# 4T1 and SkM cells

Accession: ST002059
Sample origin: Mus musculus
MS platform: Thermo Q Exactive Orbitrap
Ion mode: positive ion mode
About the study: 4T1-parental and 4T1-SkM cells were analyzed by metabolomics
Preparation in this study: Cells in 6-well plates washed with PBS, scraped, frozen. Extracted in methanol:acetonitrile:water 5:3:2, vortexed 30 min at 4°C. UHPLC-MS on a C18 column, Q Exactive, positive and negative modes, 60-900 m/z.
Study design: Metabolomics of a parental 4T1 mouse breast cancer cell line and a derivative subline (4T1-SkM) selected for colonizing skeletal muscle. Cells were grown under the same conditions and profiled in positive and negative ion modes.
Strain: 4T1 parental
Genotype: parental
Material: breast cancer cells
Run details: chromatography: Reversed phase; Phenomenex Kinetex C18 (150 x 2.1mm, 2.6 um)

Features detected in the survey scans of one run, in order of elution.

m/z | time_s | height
199.990 | 172 | 2.7e3
140.991 | 172 | 2.3e3
123.972 | 172 | 1.8e3
108.949 | 172 | 1.6e3
114.066 | 172 | 2.3e4
122.924 | 172 | 2.3e4
94.065 | 172 | 1.3e4
91.006 | 172 | 9.9e3
102.128 | 172 | 6.3e3
340.348 | 172 | 1.7e3
260.897 | 172 | 1.6e3
294.939 | 172 | 1.6e3
492.302 | 172 | 1.6e3
226.180 | 173 | 2.4e4
209.154 | 173 | 1.0e4
191.143 | 173 | 3.7e3
198.185 | 173 | 3.6e3
336.326 | 173 | 3.3e3
117.102 | 173 | 2.8e3
91.504 | 173 | 2.6e3
209.177 | 173 | 2.3e3
102.077 | 173 | 1.6e3
393.206 | 173 | 1.3e4
354.336 | 173 | 8.3e3
112.520 | 173 | 3.6e3
130.522 | 174 | 2.7e3
272.222 | 174 | 1.9e3
366.373 | 174 | 2.2e4
342.861 | 174 | 3.3e3
214.150 | 174 | 2.2e3
478.835 | 174 | 2.0e3
166.086 | 174 | 1.9e3
88.087 | 174 | 1.9e3
283.020 | 174 | 1.7e3
75.063 | 174 | 1.6e3
124.923 | 175 | 4.0e3
140.068 | 175 | 3.8e3
137.025 | 175 | 3.5e3
145.979 | 175 | 2.9e3
81.988 | 175 | 2.6e3
89.079 | 175 | 1.9e3
84.911 | 175 | 1.8e3
126.093 | 175 | 1.7e3
193.965 | 175 | 2.0e3
96.922 | 176 | 9.4e3
137.107 | 176 | 2.9e3
206.886 | 176 | 2.4e3
171.185 | 176 | 2.3e3
195.088 | 176 | 2.0e3
138.017 | 176 | 1.7e3
228.196 | 176 | 5.0e4
244.191 | 176 | 2.4e4
226.180 | 176 | 2.0e4
209.153 | 176 | 8.4e3
198.185 | 176 | 4.6e3
193.159 | 176 | 3.3e3
211.169 | 176 | 2.3e3
111.055 | 176 | 1.6e3
245.175 | 177 | 2.3e3
355.322 | 177 | 2.0e3
103.075 | 178 | 3.6e3
103.095 | 178 | 1.2e4
187.126 | 178 | 1.1e4
91.006 | 178 | 1.1e4
142.123 | 178 | 3.9e3
225.196 | 178 | 3.6e3
167.101 | 178 | 2.1e3
143.981 | 178 | 1.9e3
152.016 | 178 | 1.7e3
136.022 | 179 | 2.9e4
179.064 | 179 | 3.8e3
234.170 | 179 | 3.1e3
644.590 | 179 | 2.3e3
140.082 | 179 | 2.3e3
438.378 | 179 | 2.0e3
168.077 | 179 | 1.8e3
123.100 | 179 | 1.8e3
194.096 | 179 | 1.7e3
475.399 | 179 | 1.7e3
102.077 | 179 | 1.6e3
203.934 | 179 | 1.6e3
85.061 | 179 | 1.5e3
211.123 | 179 | 1.9e3
140.068 | 180 | 2.6e3
247.166 | 180 | 2.2e3
281.247 | 180 | 2.0e3
482.404 | 180 | 1.8e3
160.133 | 180 | 1.8e3
83.084 | 180 | 1.5e3
90.977 | 180 | 4.4e4
79.990 | 180 | 2.5e4
86.096 | 180 | 2.4e4
475.325 | 180 | 2.2e4
106.950 | 180 | 2.2e4
114.066 | 180 | 2.1e4
106.046 | 180 | 1.6e4
491.299 | 180 | 1.4e4
132.003 | 180 | 1.0e4
112.896 | 180 | 9.4e3
227.175 | 180 | 8.9e3
